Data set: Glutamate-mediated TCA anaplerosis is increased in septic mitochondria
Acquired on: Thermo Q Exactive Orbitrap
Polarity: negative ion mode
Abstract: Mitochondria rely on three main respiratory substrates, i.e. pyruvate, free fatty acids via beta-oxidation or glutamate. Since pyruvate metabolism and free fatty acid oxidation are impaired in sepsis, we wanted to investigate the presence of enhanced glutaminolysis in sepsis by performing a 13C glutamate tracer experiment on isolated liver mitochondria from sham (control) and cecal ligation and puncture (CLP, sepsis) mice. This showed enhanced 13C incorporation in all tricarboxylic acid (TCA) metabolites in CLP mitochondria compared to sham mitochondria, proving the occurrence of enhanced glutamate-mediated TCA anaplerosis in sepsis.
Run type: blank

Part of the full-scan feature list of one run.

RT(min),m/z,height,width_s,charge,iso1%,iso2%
23.57,224.130,3.8e5,10,-,-,-
23.57,254.141,1.9e5,9,-,-,-
23.57,125.061,1.7e5,14,-,-,-
23.57,123.009,1.3e5,154,-,-,-
23.58,187.134,1.7e5,8,-,-,-
23.58,693.590,1.5e5,6,1,44,-
23.60,73.030,3.4e5,2,-,-,-
23.60,272.188,1.4e5,17,-,-,-
23.60,435.286,1.4e5,8,-,-,-
23.61,169.087,2.4e5,8,-,-,-
23.62,159.106,1.6e5,9,-,-,-
23.63,228.125,1.0e6,7,1,12,-
23.63,282.172,1.7e5,11,-,-,-
23.63,212.166,1.9e5,13,-,-,-
23.64,270.136,1.6e5,8,-,-,-
23.66,294.133,1.8e6,7,1,13,-
23.66,73.030,1.5e6,8,-,-,-
23.66,552.440,6.7e5,6,1,31,-
23.66,394.223,2.1e5,8,-,-,-
23.67,376.137,4.6e5,7,1,18,-
23.67,168.140,1.4e5,11,-,-,-
23.67,458.140,1.2e5,6,-,-,-
23.69,281.224,1.5e5,9,-,-,-
23.70,173.119,4.4e5,7,1,10,-
23.71,200.130,5.0e5,13,1,13,-
23.72,290.198,1.8e5,12,-,-,-
23.75,353.282,2.2e6,9,1,22,2
23.75,127.077,3.1e5,17,-,-,-
23.75,337.251,1.8e5,8,-,-,-
23.78,201.114,9.9e5,20,1,10,-
23.78,245.140,5.1e5,15,-,-,-
23.78,283.117,1.3e5,23,-,-,-
23.79,168.990,2.8e6,3,-,-,-
23.79,128.108,2.4e6,2,-,-,-
23.79,244.986,2.3e5,8,-,-,-
23.79,180.990,2.0e5,7,-,-,-
23.80,270.172,3.0e5,12,-,-,-
23.82,256.156,2.1e5,7,-,-,-
23.84,226.139,7.9e5,3,-,-,-
23.84,226.138,3.3e5,5,-,-,-
23.85,227.143,5.8e5,8,1,14,16
23.85,388.272,3.0e5,9,1,24,-
23.85,472.156,2.8e5,8,1,24,-
23.85,457.330,1.9e5,7,-,-,-
23.85,141.014,1.6e5,18,-,-,-
23.85,430.145,1.3e5,9,-,-,-
23.86,566.456,5.7e5,8,1,32,-
23.86,557.284,1.8e5,6,-,-,-
23.86,346.095,1.5e5,8,-,-,-
23.87,390.152,1.4e6,9,1,18,-
23.87,475.281,1.1e6,5,1,30,-
23.87,453.299,8.8e5,5,1,23,-
23.87,408.238,6.0e5,8,1,30,-
23.87,296.188,3.1e5,5,1,18,-
23.87,352.175,3.0e5,8,-,-,-
23.87,490.241,1.6e5,6,-,-,-
23.87,280.154,1.5e5,8,-,-,-
23.88,168.990,2.5e6,19,-,-,-
23.88,170.119,1.1e6,8,1,9,-
23.88,436.221,5.1e5,8,1,15,-
23.88,254.141,3.9e5,9,1,17,-
23.88,311.123,3.4e5,8,1,13,-
23.88,386.256,3.3e5,8,1,27,-
23.88,126.093,2.7e5,8,-,-,-
23.88,584.466,2.3e5,8,1,28,-
23.88,385.272,2.1e5,9,-,-,-
23.88,97.030,1.9e5,9,-,-,-
23.88,455.314,1.8e5,8,-,-,-
23.88,284.104,1.8e5,9,-,-,-
23.88,260.151,1.8e5,8,-,-,-
23.89,325.178,2.0e5,8,-,-,-
23.89,436.320,1.3e5,8,-,-,-
23.89,227.139,1.2e5,7,-,-,-
23.91,226.154,2.5e5,8,-,-,-
23.91,226.156,1.6e5,8,-,-,-
23.92,226.152,8.1e5,7,-,-,-
23.93,296.188,2.0e5,3,-,-,-
23.95,211.140,1.3e5,3,-,-,-
23.95,299.027,3.1e5,9,-,-,-
23.95,281.188,2.7e5,8,-,-,-
23.96,428.315,2.1e5,11,-,-,-
23.96,225.162,1.8e5,9,-,-,-
23.96,238.109,1.4e5,9,-,-,-
23.98,197.119,3.5e5,10,-,-,-
23.98,211.129,2.0e5,5,-,-,-
23.99,97.066,3.4e5,14,-,-,-
23.99,71.050,3.1e5,12,-,-,-
23.99,211.140,2.6e5,6,-,-,-
23.99,141.083,1.7e5,13,-,-,-
24.02,293.138,9.2e5,13,1,15,-
24.02,129.092,3.8e5,23,-,-,-
24.02,291.008,2.2e5,61,-,-,-
24.03,306.027,1.7e5,111,-,-,-
24.03,179.072,1.3e5,8,-,-,-
24.04,509.361,1.9e5,7,-,-,-
24.04,223.146,1.6e5,13,-,-,-
24.05,342.229,6.3e5,9,-,-,-
24.06,375.141,1.6e5,12,-,-,-
24.07,194.156,8.4e5,8,1,14,-
24.07,318.185,2.9e5,10,-,-,-
